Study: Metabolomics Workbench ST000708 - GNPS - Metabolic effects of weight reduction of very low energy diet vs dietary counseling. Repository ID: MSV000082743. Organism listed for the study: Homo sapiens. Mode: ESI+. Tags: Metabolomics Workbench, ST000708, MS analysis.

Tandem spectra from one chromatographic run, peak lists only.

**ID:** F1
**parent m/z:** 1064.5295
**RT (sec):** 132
        Mass    Rel. Int.
     88.1139           19
    104.1044           17
    531.2658           41
    531.2868          103
    532.3500           28
    534.4247           19
    546.3565          165
    576.3247         1000
   1004.5903           13
   1006.6268           13
   1043.9211           26
   1064.5266          119

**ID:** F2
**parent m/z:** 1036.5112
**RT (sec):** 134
        Mass    Rel. Int.
    119.0859           46
    133.0638           23
    235.1529           35
    263.1312           25
    307.1169           66
    397.2158           30
    506.3697           37
    531.2716         1000
    546.3431           56
    546.3679           24
    547.3062           24
    547.3469           80
    548.2947          323
    548.3174          139

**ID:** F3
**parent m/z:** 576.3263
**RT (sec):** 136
        Mass    Rel. Int.
     88.1128           64
    119.0830          116
    133.0683           33
    263.1277           40
    263.1628           15
    397.2050           91
    411.1800           22
    444.3579           15
    531.2767          350
    546.3333           58
    558.3813           17
    558.4580           56
    574.4627           23
    576.3299         1000

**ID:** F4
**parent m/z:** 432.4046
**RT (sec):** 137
        Mass    Rel. Int.
    100.1144          536
    119.0867          592
    135.0763           98
    265.1854          107
    349.2184           41
    393.2910           65
    397.2499           43
    397.2921          130
    397.3230           43
    402.2962          175
    414.3452          311
    415.2148         1000
    432.4065          800

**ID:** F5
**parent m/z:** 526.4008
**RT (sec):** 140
        Mass    Rel. Int.
     86.0971           46
    104.1074          229
    105.1112           89
    124.9995           65
    184.0730         1000
    185.0760          455
    186.0773          325
    343.3127           61
    508.3663          786
    524.6992           46

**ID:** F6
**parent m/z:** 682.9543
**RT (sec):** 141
        Mass    Rel. Int.
    104.1025           82
    262.0831          199
    459.2363          132
    507.3053           55
    554.3230          329
    554.3373          130
    554.8349         1000
    554.8623          323
    562.3340           88
    605.1943           61
    622.3090          123
    623.3365          426
    623.3722          178
    682.9457          204

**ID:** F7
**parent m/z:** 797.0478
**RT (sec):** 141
        Mass    Rel. Int.
    104.1063           76
    184.0702           76
    487.2871          202
    488.2842           19
    506.3463          108
    524.3696          577
    525.3682           49
    535.3513           90
    535.3875           30
    538.3777           13
    546.3516          693
    546.3994           13
    547.3553           40
    797.0387         1000

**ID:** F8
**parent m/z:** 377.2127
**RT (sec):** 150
        Mass    Rel. Int.
    149.0241           13
    234.1269           11
    237.0678           17
    251.0861           17
    256.9677          254
    292.1949           31
    292.2227           19
    334.1726           84
    336.1845         1000
    377.2121           73

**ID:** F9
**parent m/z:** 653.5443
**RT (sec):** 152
        Mass    Rel. Int.
     59.0617           90
    184.0785            8
    185.0726            7
    322.2108            9
    371.2242          133
    371.2572           19
    591.5112            9
    593.4609           30
    593.4903           27
    633.4398            9
    635.3940            9
    636.3091           28
    637.3153           42
    653.5427         1000

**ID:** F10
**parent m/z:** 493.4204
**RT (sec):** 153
        Mass    Rel. Int.
     59.0617          162
    299.2286          121
    335.1900          415
    363.1726          133
    364.1650          133
    364.1911          299
    377.0858          220
    405.3737          105
    419.2552          196
    420.2442          107
    433.1557         1000
    458.3554          112
    476.2996          361
    493.4147          755

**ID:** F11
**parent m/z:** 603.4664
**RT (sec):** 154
        Mass    Rel. Int.
    100.1111           12
    101.1096           22
    305.2686           13
    321.2092         1000
    321.2549           61
    323.2766           32
    323.2926           52
    339.2226           19
    395.1693           87
    483.1577           45
    567.4031           37
    568.4626           18
    585.4899           12
    603.4675          831

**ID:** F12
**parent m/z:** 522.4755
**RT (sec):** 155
        Mass    Rel. Int.
     86.0947           26
     88.1149          551
    104.1089           58
    104.1240           86
    184.0702          413
    184.0791          191
    261.2121          137
    323.0304          152
    379.0985          220
    392.3538          112
    505.4177          254
    522.4710         1000

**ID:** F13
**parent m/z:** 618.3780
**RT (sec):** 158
        Mass    Rel. Int.
     88.1126          303
    337.2343           35
    338.2391           26
    339.2556           37
    339.2751           10
    340.2505           20
    531.2646           17
    531.2881           44
    618.3757         1000

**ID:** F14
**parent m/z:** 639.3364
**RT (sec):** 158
        Mass    Rel. Int.
    337.0254           40
    338.0249           40
    339.0264           44
    393.0876           27
    394.0921           59
    395.0927           52
    470.1143           48
    471.1252           42
    526.1838          135
    527.1860          253
    581.2409           27
    582.2486          232
    583.2488         1000
    622.3101           51

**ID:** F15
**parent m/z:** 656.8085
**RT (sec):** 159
        Mass    Rel. Int.
    337.0233           39
    525.1786          112
    527.1854           49
    581.2467          407
    582.2474           77
    583.2477          226
    584.2515           90
    637.3067         1000
    638.3104           92
    639.3129          670
    640.3159          272
    648.2996           39
    654.3351          124
    656.8117          258

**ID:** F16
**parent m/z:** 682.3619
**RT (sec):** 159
        Mass    Rel. Int.
    337.0258            8
    393.0635            7
    469.1121            5
    525.1810           33
    581.2440          102
    637.3033          191
    682.3652         1000

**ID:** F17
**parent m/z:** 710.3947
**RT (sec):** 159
        Mass    Rel. Int.
     74.0978          108
    525.1765           11
    581.2345           75
    581.2624           17
    637.2905          101
    637.3164           44
    637.3281           12
    708.1553           26
    710.3945         1000

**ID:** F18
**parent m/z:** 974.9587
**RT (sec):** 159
        Mass    Rel. Int.
    337.0190           15
    525.1891           18
    581.2402          149
    582.2479           19
    637.3034         1000
    638.3051          127
    639.3149           52
    640.3166           39
    654.3322          130
    655.3309           27
    659.2861          778
    660.2869           77
    966.4487           36
    974.9611          529

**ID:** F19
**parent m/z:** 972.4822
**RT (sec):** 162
        Mass    Rel. Int.
    525.1810           24
    581.2419          168
    582.2454           13
    637.3049         1000
    638.3082          121
    654.3309          290
    655.3334           33
    972.4761          217

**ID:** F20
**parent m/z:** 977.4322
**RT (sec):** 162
        Mass    Rel. Int.
    637.3141           37
    640.3149           12
    659.2860         1000
    659.7880           15
    660.2684           15
    660.3016           48
    660.3405           11
    661.2535           10
    661.3122           28
    662.2979           11
    675.2493           10
    977.4391          564

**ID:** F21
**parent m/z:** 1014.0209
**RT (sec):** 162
        Mass    Rel. Int.
    581.2500           68
    582.2507           64
    637.3026         1000
    638.2784          102
    638.3130          473
    654.3339          227
    655.3444           88
    736.4061          749
    737.4065          526
    738.4189          132
    974.9707           88
    975.4630          138
    984.3896           69
   1014.0176          370

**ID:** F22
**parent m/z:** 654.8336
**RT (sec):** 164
        Mass    Rel. Int.
    337.0240           32
    393.0870           31
    469.1173           18
    470.1252           10
    525.1805           89
    526.1830           64
    581.2425          313
    582.2469          332
    637.3059          649
    638.3088         1000
    654.8296           10

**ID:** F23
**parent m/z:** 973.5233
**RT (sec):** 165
        Mass    Rel. Int.
    337.2900           93
    581.2368          153
    582.2391           99
    582.2574           43
    583.2527           33
    637.3060          894
    638.3102         1000
    639.3214          265
    643.3131           63
    643.3531           63
    654.3254          156
    655.3126           53
    655.3315           88
    659.2845           31

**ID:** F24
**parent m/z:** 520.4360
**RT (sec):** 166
        Mass    Rel. Int.
    184.0722           62
    223.1685           97
    239.1602          206
    240.1622          125
    251.1970          118
    279.2323          160
    355.2633          125
    377.0929          124
    433.1531          163
    443.3720           74
    467.3845          217
    485.3958          193
    503.2240           75
    503.4056         1000

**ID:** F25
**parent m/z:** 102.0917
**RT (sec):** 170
        Mass    Rel. Int.
     58.0688           17
     60.0477         1000
     60.0844          107
     74.0990           12
    102.0932          668

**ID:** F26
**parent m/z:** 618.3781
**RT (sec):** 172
        Mass    Rel. Int.
     88.0786           15
     88.1129          401
    318.2013            6
    337.2464           11
    340.2540            7
    531.2806           45
    531.3184           12
    557.8279            8
    618.3779         1000

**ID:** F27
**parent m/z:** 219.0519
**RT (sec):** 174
        Mass    Rel. Int.
     54.9886           92
     71.9543           30
     96.9958           14
     98.9762         1000
     99.0130           13
    158.9961          166
    159.0336          304
    177.0480           15
    203.1411           38

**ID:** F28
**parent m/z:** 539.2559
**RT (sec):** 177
        Mass    Rel. Int.
    107.0490           35
    131.0490           14
    131.0835           54
    141.0720           19
    144.0555           19
    159.0804          292
    175.0152           74
    231.0811           79
    243.0721           13
    253.1206           47
    281.0584           16
    483.1962          136
    506.1082           19
    539.2577         1000

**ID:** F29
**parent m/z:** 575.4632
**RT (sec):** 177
        Mass    Rel. Int.
    265.2142           28
    279.1306           30
    279.2320           24
    321.0189           52
    335.1790           58
    357.3428           29
    377.0941           28
    433.1545          271
    433.3297           77
    475.3735           25
    515.3464           29
    539.4477          136
    557.4562          375
    575.4615         1000

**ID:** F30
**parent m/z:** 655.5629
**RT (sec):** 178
        Mass    Rel. Int.
     59.0624           49
    337.0143           20
    444.3383           56
    470.1168           15
    525.1693           20
    526.1851           63
    554.2437           14
    581.2221           17
    581.2524           28
    582.2493          336
    620.2902           39
    637.3024           32
    638.3077         1000
    655.5652          504
